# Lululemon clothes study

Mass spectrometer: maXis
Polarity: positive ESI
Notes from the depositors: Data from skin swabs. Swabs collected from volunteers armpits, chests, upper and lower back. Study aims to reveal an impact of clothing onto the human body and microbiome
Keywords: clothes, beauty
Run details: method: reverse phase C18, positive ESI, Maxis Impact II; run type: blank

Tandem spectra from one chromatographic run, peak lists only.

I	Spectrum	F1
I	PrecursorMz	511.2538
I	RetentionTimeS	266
M/Z	Height (%)
99.0412	12
136.0814	14
141.0888	11
147.0789	12
157.0904	11
159.1161	11
165.0884	13
183.0986	25
185.1117	13
191.1453	13
193.0498	11
196.0665	12
203.1054	13
227.1469	12
239.0432	13
242.1662	13
243.1248	12
245.1476	14
251.1159	14
265.1523	12
281.1118	13
284.1551	13
297.1558	13
318.0535	12
339.1733	12
351.1791	12
375.0945	11
392.2384	12
395.2891	14
437.2566	12
451.2839	12
477.3113	14
507.5036	14
508.2636	12
509.3076	32
511.2504	100
$$$$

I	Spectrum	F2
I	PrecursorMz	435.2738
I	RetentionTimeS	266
M/Z	Height (%)
99.0729	10
121.1084	11
123.0425	11
149.0855	10
153.0958	19
163.1201	11
171.1080	10
177.0512	12
183.1003	12
191.1123	10
198.1214	12
206.0793	10
207.0639	10
216.1247	10
217.1447	11
227.1392	14
228.1354	11
230.1461	12
234.1848	10
235.1169	14
236.1057	11
245.1442	10
263.0822	11
283.1570	12
329.1370	12
338.0190	12
352.2173	12
354.0923	12
361.1990	11
371.2101	12
401.2006	21
401.2545	16
417.0770	11
433.1556	11
433.2534	49
435.2692	100
$$$$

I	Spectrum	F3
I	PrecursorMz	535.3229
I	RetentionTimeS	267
M/Z	Height (%)
99.0412	12
99.0769	11
99.1106	11
125.0609	12
149.0928	13
157.0879	13
176.0959	13
181.0858	13
209.1323	15
233.1147	11
239.1387	12
240.1375	11
249.1442	15
265.1426	12
267.1494	13
277.1339	12
286.1709	11
287.1284	11
293.1791	11
309.1349	11
322.1724	12
323.1633	12
347.1787	11
359.1732	11
390.2570	13
395.2099	11
418.2614	12
427.1872	12
443.2607	12
500.1727	12
515.2156	13
515.3218	12
517.2715	15
533.2596	47
533.3099	39
535.3220	100
$$$$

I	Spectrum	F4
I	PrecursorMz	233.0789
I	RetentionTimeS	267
M/Z	Height (%)
93.0697	22
125.0989	47
147.0647	25
197.1195	18
201.0759	31
202.0853	17
204.0918	27
210.1158	26
215.1249	18
217.0952	23
217.2302	21
219.0243	19
221.0686	20
229.0873	16
233.0794	100
$$$$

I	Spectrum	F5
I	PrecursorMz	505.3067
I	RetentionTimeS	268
M/Z	Height (%)
101.0592	71
155.1027	67
160.0749	67
161.0540	76
165.0796	81
174.1224	76
180.1119	67
182.0924	100
197.0468	64
229.1717	83
230.1586	69
233.1441	67
237.1599	74
251.1521	67
261.1082	79
293.1417	64
298.1939	79
305.1775	81
307.1486	67
312.1821	64
319.1097	69
329.1484	69
339.1408	81
342.6818	95
355.2122	81
373.2240	69
388.2666	79
390.2144	76
447.2716	67
447.2795	81
467.3145	93
469.3099	67
485.2665	76
486.3389	83
488.3260	71
489.2815	67
$$$$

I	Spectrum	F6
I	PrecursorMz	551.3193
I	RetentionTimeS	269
M/Z	Height (%)
165.0849	25
166.0972	26
172.0110	26
173.1045	26
185.1312	26
193.1213	26
200.0946	32
211.1566	27
227.1375	26
252.1349	30
257.0665	26
268.1579	32
275.1689	32
279.1558	26
281.1173	28
281.1532	25
293.1809	32
294.1741	32
301.0692	26
335.1835	35
340.2277	26
359.1801	26
367.1664	25
371.6526	26
397.3121	28
433.1818	26
433.2170	26
435.7097	26
453.3055	30
465.2381	30
506.1735	30
531.2862	29
549.3074	91
549.3647	37
549.3777	62
551.3173	100
$$$$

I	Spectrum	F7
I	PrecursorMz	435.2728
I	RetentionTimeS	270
M/Z	Height (%)
109.0676	5
113.0597	6
124.0698	5
147.0430	5
158.0456	5
165.0898	6
167.0994	6
167.1509	6
175.0960	5
181.0895	6
183.0665	5
184.1459	5
209.1153	5
213.1171	5
225.1527	6
245.1526	8
249.1897	5
250.1441	5
265.1333	5
291.1178	5
293.1780	5
299.1438	6
307.2161	5
309.1179	5
318.2163	5
335.2097	6
340.1795	6
353.1491	6
401.1873	6
401.2352	5
425.1939	7
433.1582	5
433.2177	14
433.2543	10
433.3279	5
435.2740	100
$$$$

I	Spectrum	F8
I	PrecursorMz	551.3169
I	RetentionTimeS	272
M/Z	Height (%)
99.0450	16
141.0933	14
209.1536	14
212.1320	13
213.1223	14
217.1227	15
233.1890	14
251.1576	15
261.0882	16
265.1552	15
273.1563	18
294.1557	14
295.1539	14
307.3339	13
309.1652	18
327.1258	21
327.1668	14
332.0913	16
335.1812	19
336.2706	15
337.1001	27
349.1625	21
387.2644	14
402.2258	13
415.2293	16
451.2452	13
459.3614	15
471.2821	17
493.2690	16
501.3083	17
505.3114	17
533.2758	23
548.3095	20
548.3576	35
549.3016	49
551.3194	100
$$$$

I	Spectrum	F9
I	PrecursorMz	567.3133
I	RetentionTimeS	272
M/Z	Height (%)
111.0436	25
133.0986	21
167.0758	21
168.0709	23
183.1118	23
191.1038	24
193.1243	23
193.1575	23
209.1089	25
214.1264	25
219.1396	25
227.1261	24
251.1273	51
263.0354	22
265.1098	23
281.1511	25
310.1612	25
325.1707	22
326.1482	26
367.1380	25
376.1796	32
388.2055	22
389.0889	23
424.2184	23
439.2274	22
465.2919	22
512.3055	26
519.2253	24
540.2582	22
547.3029	39
549.3209	27
564.3604	34
564.5964	22
565.2975	71
565.3675	80
567.3125	100
$$$$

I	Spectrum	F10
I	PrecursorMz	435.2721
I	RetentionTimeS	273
M/Z	Height (%)
95.0899	4
121.1037	4
125.0943	4
133.1034	4
135.1144	5
141.0983	6
150.1012	4
175.1484	4
177.0909	4
177.1148	4
179.1827	5
180.9973	4
191.1095	4
193.1176	4
203.0628	4
209.0746	4
212.1642	4
223.1082	4
233.1133	4
244.1319	5
249.1484	4
252.1183	6
258.1173	5
282.1291	5
287.1115	4
290.1735	5
321.1687	4
334.2093	4
335.1691	4
361.1686	4
401.2425	5
417.2764	7
418.2246	4
433.2210	6
433.2542	14
435.2728	100
$$$$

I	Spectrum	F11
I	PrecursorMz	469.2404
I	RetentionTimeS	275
M/Z	Height (%)
99.0474	19
105.0682	17
111.0818	14
123.0848	16
137.0219	13
137.0592	14
139.0998	16
167.0739	13
177.1497	15
181.0863	13
201.1297	16
206.1284	18
212.0691	15
219.1041	15
226.1341	13
229.1490	16
252.1190	14
253.1160	17
276.1409	19
277.1014	13
289.1032	13
295.1893	14
324.7376	14
325.1900	19
327.1465	14
364.7626	17
411.2137	13
423.1723	14
423.2050	18
433.2769	15
435.2808	19
449.2018	15
453.2856	16
466.2952	13
467.2165	16
469.2410	100
$$$$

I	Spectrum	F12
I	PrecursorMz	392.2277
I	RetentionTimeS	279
M/Z	Height (%)
95.0851	21
99.0443	9
100.0507	11
101.0592	13
111.0859	9
113.0598	100
119.0920	9
123.1200	11
125.0945	10
127.0779	11
153.0534	10
159.0812	9
181.1263	11
183.0692	11
189.1109	9
201.1501	9
203.1370	12
209.1614	11
225.1228	13
226.1189	13
229.1174	11
229.1958	10
235.7420	15
236.2009	11
241.1196	12
249.1488	11
251.1001	10
256.1346	9
277.1741	12
289.1470	11
299.0943	11
305.1705	9
318.1854	11
355.2029	10
375.2466	10
390.2021	10
$$$$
